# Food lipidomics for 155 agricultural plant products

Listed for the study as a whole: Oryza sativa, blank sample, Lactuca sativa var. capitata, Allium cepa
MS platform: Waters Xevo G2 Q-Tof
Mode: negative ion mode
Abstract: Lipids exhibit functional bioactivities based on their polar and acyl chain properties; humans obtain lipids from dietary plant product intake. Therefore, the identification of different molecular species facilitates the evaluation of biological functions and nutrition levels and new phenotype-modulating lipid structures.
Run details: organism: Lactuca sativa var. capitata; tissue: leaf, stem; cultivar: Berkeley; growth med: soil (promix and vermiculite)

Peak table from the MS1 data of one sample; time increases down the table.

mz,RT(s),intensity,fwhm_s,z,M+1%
791.4037,407,1.6e2,2,-,-
197.8068,407,5.5e2,3,-,-
869.5942,407,1.5e2,3,-,-
691.4224,408,4.3e2,2,-,-
534.4984,408,4.0e2,3,-,-
789.4029,408,2.8e2,2,-,-
146.8788,408,1.5e2,2,-,-
669.4536,408,4.6e2,3,1,61
322.7141,408,4.0e2,1,-,-
505.4979,408,3.5e2,2,1,54
793.4332,408,2.6e2,3,-,-
645.5825,408,2.4e2,4,-,-
756.4392,408,2.2e2,2,-,-
868.6131,408,1.6e2,7,-,-
842.6044,409,2.8e2,6,-,-
201.9538,409,1.8e2,2,-,-
187.9457,409,1.7e2,2,-,-
916.6951,409,2.0e2,4,-,-
109.0426,409,4.7e2,4,-,-
870.5868,409,2.8e2,2,-,-
194.9260,409,2.2e2,1,-,-
152.0435,409,1.6e2,3,-,-
1447.9309,410,3.1e2,1,-,-
1096.7872,410,1.5e2,2,-,-
669.4515,410,5.3e2,3,-,-
670.4373,410,2.4e2,2,-,-
942.7141,410,1.7e2,4,-,-
150.0629,411,1.8e2,2,-,-
1468.9419,411,2.3e2,3,-,-
144.8835,411,2.3e2,4,-,-
563.5456,411,2.3e2,3,-,-
1062.7994,411,2.2e2,2,-,-
136.0513,411,1.9e2,1,-,-
199.8028,411,2.7e2,3,-,-
1059.8121,411,2.2e2,3,-,-
769.4356,411,1.7e2,3,-,-
691.4237,411,4.3e2,2,-,-
142.8819,411,2.1e2,4,-,-
938.5396,412,3.1e2,2,-,-
485.2768,412,2.8e2,2,-,-
134.0326,412,1.6e2,2,-,-
670.4500,412,3.0e2,2,-,-
697.4650,412,2.2e2,2,-,-
1447.9763,412,6.6e2,4,-,-
1543.9203,412,1.5e2,4,-,-
1447.9527,413,4.1e2,3,-,-
734.4645,413,2.0e2,3,-,-
916.6977,413,1.8e2,1,-,-
162.8369,413,1.8e2,2,-,-
1443.9086,413,3.1e2,2,-,-
942.7212,413,2.3e2,1,-,-
197.8069,413,4.4e2,3,-,-
766.6875,413,4.2e2,1,-,-
534.4976,413,3.5e2,3,-,-
845.7082,414,5.5e2,4,-,-
144.8811,414,3.9e2,3,-,-
124.0546,414,2.0e2,2,-,-
533.4978,414,5.7e2,2,-,-
136.0473,414,2.4e2,3,-,-
1467.9415,414,2.0e2,2,-,-
802.5606,414,1.8e2,2,-,-
286.7576,414,1.5e2,2,-,-
485.2789,414,2.4e2,2,-,-
769.4267,414,1.9e2,3,-,-
843.6039,414,1.6e2,4,-,-
847.7218,414,1.6e2,2,-,-
187.9402,415,1.7e2,5,-,-
753.4211,415,1.6e2,2,-,-
142.8792,415,4.0e2,3,-,-
1061.7981,415,4.1e2,3,-,-
868.6125,415,2.6e2,2,-,-
134.0371,415,2.3e2,2,-,-
699.4925,415,1.5e2,4,-,-
1541.8813,416,1.6e2,2,-,-
771.4231,416,1.5e2,3,-,-
142.8860,416,3.0e2,4,-,-
533.4899,416,3.0e2,3,-,-
939.5438,416,2.8e2,3,-,-
121.0360,416,1.7e2,2,-,-
914.7110,416,1.6e2,1,-,-
694.4554,416,3.8e2,3,-,-
123.0545,416,2.3e2,5,-,-
534.5035,416,1.6e2,3,-,-
669.4523,417,6.4e2,12,-,-
322.7115,417,4.2e2,4,-,-
1037.8022,417,2.0e2,2,-,-
127.0506,417,1.7e2,1,-,-
1443.9427,417,6.4e2,4,-,-
579.5768,417,2.6e2,3,-,-
182.8369,417,1.8e2,2,-,-
160.8407,417,1.6e2,3,-,-
863.6130,417,5.5e2,2,-,-
320.7174,417,3.1e2,2,-,-
134.0322,417,1.9e2,2,-,-
696.4663,417,6.2e2,12,-,-
951.5086,417,1.7e2,2,-,-
322.7196,418,2.2e2,1,-,-
137.0315,418,1.6e2,4,-,-
148.0517,418,3.6e2,1,-,-
107.0230,418,2.0e2,2,-,-
913.7143,418,2.2e2,4,-,-
672.4632,419,6.5e2,5,-,-
136.0531,419,2.9e2,2,-,-
914.7230,419,2.1e2,2,-,-
137.0065,419,2.0e2,2,-,-
767.4551,419,1.7e2,2,-,-
162.8398,419,1.6e2,2,-,-
144.8813,420,3.4e2,1,-,-
127.0533,420,2.1e2,4,-,-
1444.9630,420,6.5e2,1,-,-
197.8084,420,6.2e2,7,-,-
195.8081,420,4.3e2,2,-,-
938.5302,420,4.3e2,4,1,57
1448.9271,420,3.5e2,2,-,-
870.6218,420,3.1e2,8,-,-
670.4499,420,1.8e2,3,-,-
1468.9443,420,1.6e2,2,-,-
199.8058,420,1.8e2,3,-,-
1419.9397,420,1.6e2,3,-,-
1447.9478,420,5.8e2,5,-,-
1443.9425,420,4.1e2,2,-,-
194.9245,421,2.3e2,3,-,-
791.4225,421,2.2e2,3,-,-
842.5887,421,1.8e2,2,-,-
669.4455,421,3.9e2,4,-,-
123.0549,421,2.1e2,3,-,-
1441.8991,421,2.3e2,2,-,-
599.5508,422,2.2e2,2,-,-
1446.9367,422,6.1e2,4,-,-
670.4600,422,2.3e2,1,-,-
106.0389,422,3.5e2,2,-,-
144.8812,422,2.7e2,3,-,-
938.5290,422,2.2e2,2,-,-
842.6021,422,1.8e2,2,-,-
1467.9229,422,1.7e2,3,-,-
1421.9608,422,1.7e2,3,1,124
793.6114,422,2.8e2,3,-,-
794.6134,423,2.6e2,1,-,-
130.0394,423,2.1e2,1,-,-
814.5475,423,2.8e2,2,-,-
694.4528,423,5.2e2,1,-,-
1444.9276,423,2.8e2,2,-,-
124.0530,423,2.1e2,2,-,-
682.6046,424,4.1e2,2,-,-
124.0499,424,2.0e2,3,-,-
574.5216,424,1.8e2,2,-,-
793.4220,424,1.6e2,1,-,-
1027.7345,424,3.5e2,1,-,-
320.7174,424,2.7e2,2,-,-
951.5062,424,2.2e2,4,-,-
671.5619,424,2.1e2,2,-,-
112.9981,424,1.9e2,2,-,-
842.5844,424,1.8e2,2,-,-
134.0348,424,1.8e2,1,-,-
802.5577,424,1.6e2,4,-,-
696.4633,425,5.2e2,1,-,-
699.5006,425,1.5e2,2,-,-
573.5207,425,6.2e2,3,-,-
670.4563,425,3.1e2,2,-,-
694.4432,425,2.7e2,2,-,-
562.5175,425,3.2e2,2,-,-
1037.8075,425,1.5e2,2,-,-
1448.9559,425,5.9e2,3,-,-
795.6375,425,4.5e2,2,-,-
938.5312,425,3.0e2,3,-,-
683.6061,425,1.9e2,3,-,-
675.6221,426,3.3e2,2,-,-
123.0555,426,1.8e2,3,-,-
195.8156,426,3.4e2,2,-,-
696.4822,426,3.3e2,1,-,-
729.4162,426,2.3e2,1,-,-
1449.9651,426,3.5e2,4,-,-
655.5804,426,5.6e2,2,-,-
937.5194,426,4.4e2,3,-,-
694.4579,426,2.8e2,1,-,-
796.6409,427,2.7e2,1,-,-
916.7157,427,3.4e2,3,-,-
691.4183,427,5.0e2,3,-,-
952.5055,427,1.6e2,3,-,-
905.6887,427,1.5e2,2,-,-
122.0340,427,1.5e2,2,-,-
195.8104,427,4.8e2,8,-,-
697.4731,427,3.7e2,6,-,-
656.5985,427,2.7e2,2,-,-
573.5293,427,2.3e2,2,-,-
144.8779,428,4.2e2,2,-,-
842.5864,428,2.6e2,1,-,-
1446.9268,428,4.2e2,3,-,-
1443.9107,428,3.7e2,6,-,-
199.8078,428,2.7e2,4,-,-
645.5570,428,1.9e2,4,-,-
696.4690,428,5.6e2,5,-,-
144.8827,428,3.0e2,5,-,-
673.4727,428,2.1e2,2,-,-
937.5331,428,3.0e2,2,-,-
162.8380,429,4.5e2,2,-,-
106.0386,429,2.8e2,2,-,-
670.4452,429,1.7e2,2,-,-
130.0415,429,1.6e2,2,-,-
694.4453,429,3.1e2,3,-,-
691.4285,429,2.9e2,2,-,-
681.5447,429,2.1e2,1,-,-
167.8801,429,2.0e2,2,-,-
107.0219,429,1.9e2,1,-,-
802.5668,430,3.1e2,2,-,-
322.7217,430,2.4e2,2,-,-
942.7073,430,2.8e2,2,-,-
199.8036,430,2.5e2,3,-,-
485.2837,430,4.2e2,3,-,-
1444.9568,431,1.8e2,1,-,-
1062.8147,431,2.5e2,2,-,-
1421.9426,431,1.8e2,5,-,-
791.4216,432,6.2e2,1,-,-
1449.9797,432,1.8e2,3,-,-
818.5857,432,2.2e2,2,-,-
1062.8326,432,2.0e2,2,-,-
137.0087,432,1.6e2,1,-,-
127.0509,432,1.7e2,2,-,-
109.0370,433,5.5e2,3,-,-
694.4590,433,4.5e2,4,-,-
123.0557,433,2.1e2,3,-,-
696.4764,433,5.0e2,1,-,-
1445.9223,433,3.4e2,2,1,125
691.4436,433,3.4e2,4,-,-
758.4661,433,2.2e2,2,-,-
698.4839,433,2.2e2,2,-,-
182.8372,433,1.9e2,3,-,-
1061.8116,433,1.5e2,5,-,-
791.4079,433,2.4e2,2,-,-
793.4222,433,2.5e2,2,-,-
199.8066,433,2.3e2,5,-,-
673.6080,433,2.2e2,3,-,-
870.6201,434,2.4e2,4,-,-
673.6145,434,3.3e2,2,-,-
144.8837,434,2.2e2,3,-,-
134.0324,434,2.2e2,4,-,-
696.4633,434,6.6e2,3,-,-
669.4492,434,4.9e2,6,1,48
1448.9646,434,3.3e2,4,-,-
320.7198,434,2.0e2,3,-,-
563.5321,434,1.8e2,2,-,-
231.9297,435,1.7e2,2,-,-
952.5217,435,3.1e2,2,-,-
142.8815,435,1.7e2,2,-,-
562.5327,435,5.2e2,2,-,-
156.8936,435,2.4e2,2,-,-
127.0512,435,1.6e2,5,-,-
942.7445,436,2.6e2,1,-,-
938.5388,436,2.6e2,3,-,-
322.7126,436,2.6e2,3,-,-
125.0313,436,2.0e2,2,-,-
148.0501,436,1.7e2,3,-,-
197.8075,436,6.0e2,5,-,-
824.5466,436,1.8e2,2,-,-
124.0482,436,2.7e2,2,-,-
691.4249,437,2.4e2,2,-,-
320.7138,437,1.9e2,2,-,-
142.8840,437,3.4e2,2,-,-
842.5848,437,2.0e2,3,-,-
563.5275,437,1.8e2,1,-,-
769.4393,437,1.6e2,2,-,-
951.5011,437,3.8e2,1,1,60
1448.9353,437,3.5e2,3,-,-
697.4769,438,3.9e2,4,-,-
941.7456,438,1.5e2,5,-,-
562.5223,438,6.6e2,3,-,-
144.8791,438,3.9e2,2,-,-
187.9436,438,1.8e2,2,-,-
734.4601,438,1.8e2,3,-,-
938.5389,438,3.5e2,9,-,-
1424.9995,438,2.4e2,2,-,-
127.0465,439,2.2e2,2,-,-
672.4602,439,5.7e2,5,-,-
1448.9741,439,3.0e2,3,-,-
199.8055,439,2.0e2,2,-,-
793.4273,439,2.2e2,3,-,-
1444.9294,439,2.1e2,6,-,-
197.8048,440,4.5e2,4,-,-
1446.9316,440,3.3e2,5,-,-
871.6272,440,1.5e2,2,-,-
791.4137,440,3.4e2,2,-,-
952.5229,440,3.4e2,1,-,-
142.8811,440,2.8e2,3,-,-
763.4369,440,2.4e2,2,-,-
219.8446,440,1.8e2,4,-,-
534.5368,440,6.5e2,2,-,-
195.8125,440,4.4e2,10,-,-
1449.9423,441,3.5e2,2,-,-
939.5390,441,2.7e2,3,-,-
951.5059,441,2.5e2,2,-,-
769.4298,441,1.8e2,3,-,-
124.0539,441,2.1e2,1,-,-
320.7106,441,1.6e2,3,-,-
1449.9741,441,1.5e2,2,-,-
845.6993,441,2.0e2,2,-,-
694.4515,442,5.7e2,6,-,-
1447.9416,442,2.9e2,3,1,94
144.8821,442,4.0e2,7,-,-
318.7182,442,1.6e2,2,-,-
870.6183,442,2.4e2,7,-,-
696.4618,442,5.7e2,2,-,-
562.5289,443,5.0e2,2,1,27
142.8796,443,2.1e2,2,-,-
162.8359,443,2.0e2,2,-,-
1445.9281,443,4.0e2,3,-,-
148.0538,443,1.6e2,3,-,-
929.7311,443,3.3e2,2,-,-
673.4827,443,2.6e2,1,-,-
159.0676,444,1.8e2,2,-,-
791.4352,444,2.5e2,2,-,-
945.7250,444,2.0e2,1,-,-
697.4777,444,4.0e2,4,-,-
1447.9649,444,3.8e2,3,-,-
941.7474,445,4.9e2,2,-,-
1066.8484,445,2.3e2,2,-,-
199.8035,445,2.4e2,2,-,-
1449.9735,445,1.9e2,2,-,-
1447.9490,445,2.3e2,3,-,-
802.5562,445,2.3e2,1,-,-
670.4556,445,2.0e2,2,-,-
1065.8503,445,1.6e2,3,-,-
322.7145,445,3.3e2,4,-,-
139.0035,445,1.9e2,2,-,-
952.5031,446,2.5e2,3,-,-
142.8825,446,3.1e2,2,-,-
195.8099,446,4.3e2,4,-,-
112.9988,446,2.1e2,2,-,-
1443.9340,446,1.7e2,4,-,-
197.8108,446,4.4e2,2,-,-
124.0492,446,3.1e2,3,-,-
942.7466,447,2.8e2,2,-,-
826.5827,447,2.1e2,2,-,-
1448.9646,447,3.0e2,2,-,-
106.0390,447,1.9e2,2,-,-
197.8056,447,6.5e2,4,-,-
123.0581,447,2.1e2,3,-,-
734.4614,447,2.3e2,2,-,-
224.8997,447,1.9e2,2,-,-
199.8036,448,3.4e2,2,-,-
842.5907,448,2.4e2,6,-,-
938.5258,448,2.8e2,2,-,-
861.7005,448,2.4e2,2,1,46
109.0395,448,6.2e2,6,-,-
691.4374,448,2.6e2,5,-,-
142.8845,448,2.4e2,2,-,-
1449.9495,448,2.1e2,2,-,-
952.5246,448,1.8e2,3,-,-
955.7622,449,4.0e2,4,1,88
710.6368,449,3.7e2,4,-,-
195.8069,449,3.0e2,3,-,-
629.5645,449,1.7e2,3,-,-
127.0517,449,2.3e2,1,-,-
150.0699,449,1.6e2,2,-,-
672.4718,449,4.5e2,5,1,55
698.4854,449,3.7e2,1,-,-
139.0076,449,2.4e2,2,-,-
224.9038,449,1.6e2,2,-,-
1448.9367,450,3.6e2,3,-,-
961.7738,450,2.1e2,3,-,-
991.8231,450,1.5e2,1,-,-
791.4394,450,1.8e2,2,-,-
945.7663,450,4.2e2,3,-,-
699.6178,450,3.2e2,3,-,-
673.4649,450,3.0e2,1,-,-
956.7767,450,2.4e2,2,-,-
802.5628,450,1.8e2,3,-,-
871.6225,450,1.7e2,3,-,-
936.7371,450,1.7e2,2,-,-
628.5753,451,5.7e2,2,-,-
320.7145,451,2.4e2,3,-,-
1443.9173,451,1.7e2,2,-,-
700.6081,451,1.6e2,2,-,-
945.7458,451,4.6e2,3,-,-
937.5393,451,4.1e2,2,1,68
955.7540,451,3.6e2,4,-,-
791.4226,451,2.9e2,2,-,-
970.7656,451,2.2e2,3,-,-
144.8804,452,3.3e2,2,-,-
960.7515,452,2.8e2,3,-,-
601.5575,452,2.6e2,3,-,-
1449.9670,452,2.2e2,6,-,-
933.7222,452,4.1e2,4,-,-
699.6017,452,2.3e2,3,-,-
160.8412,452,2.0e2,2,-,-
195.8123,452,4.7e2,2,-,-
975.8255,452,2.7e2,2,-,-
109.0424,453,6.4e2,2,-,-
124.0497,453,2.6e2,2,-,-
112.9996,453,2.3e2,2,-,-
187.9451,453,1.8e2,1,-,-
106.0446,453,5.2e2,2,-,-
1445.9631,453,4.3e2,3,-,-
937.5288,453,4.2e2,2,-,-
939.5492,453,3.5e2,3,-,-
123.0554,453,2.1e2,2,-,-
130.0414,453,1.5e2,3,-,-
199.8027,453,3.9e2,2,-,-
934.7261,453,4.5e2,3,1,63
969.7835,453,3.2e2,1,-,-
627.5742,453,3.1e2,2,-,-
